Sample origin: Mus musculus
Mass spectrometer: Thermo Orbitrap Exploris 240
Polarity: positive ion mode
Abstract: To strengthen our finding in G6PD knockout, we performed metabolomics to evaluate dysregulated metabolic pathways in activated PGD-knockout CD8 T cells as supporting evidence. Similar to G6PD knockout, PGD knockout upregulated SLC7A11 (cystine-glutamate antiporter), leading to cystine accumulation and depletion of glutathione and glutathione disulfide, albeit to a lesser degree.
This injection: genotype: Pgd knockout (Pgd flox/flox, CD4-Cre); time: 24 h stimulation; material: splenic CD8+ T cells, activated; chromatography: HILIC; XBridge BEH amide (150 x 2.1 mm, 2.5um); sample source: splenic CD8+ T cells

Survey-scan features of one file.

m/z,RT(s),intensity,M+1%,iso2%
599.391,149,2.7e5,30,-
123.117,149,2.4e5,-,-
378.358,149,2.2e5,-,-
333.300,149,1.9e5,-,-
237.148,149,1.8e5,-,-
352.321,149,1.7e5,-,-
121.101,149,1.5e5,-,-
223.169,149,1.4e5,-,-
436.400,149,1.1e5,-,-
275.258,149,1.1e5,-,-
577.520,149,9.3e4,-,-
228.232,149,9.0e4,-,-
137.096,149,8.5e4,-,-
415.037,149,7.1e4,-,-
235.132,149,6.0e4,-,-
358.296,149,4.7e4,-,-
255.159,150,4.8e5,-,-
566.464,150,3.1e5,31,-
167.143,150,2.9e5,-,-
295.261,150,2.9e5,-,-
185.153,150,2.4e5,-,-
319.284,150,2.4e5,-,-
294.152,150,1.8e5,-,-
484.191,150,1.7e5,-,-
399.311,150,1.3e5,-,-
267.159,150,1.2e5,-,-
327.228,150,1.1e5,-,-
179.106,150,7.8e4,-,-
701.232,150,7.1e4,-,-
218.121,150,6.9e4,-,-
177.127,150,6.4e4,-,-
384.312,150,5.9e4,-,-
402.228,150,5.6e4,-,-
304.264,150,4.8e4,-,-
213.148,151,5.7e5,-,-
272.186,151,4.8e5,-,-
230.175,151,4.6e5,-,-
195.137,151,4.4e5,-,-
350.327,151,4.1e5,-,-
300.216,151,3.3e5,-,-
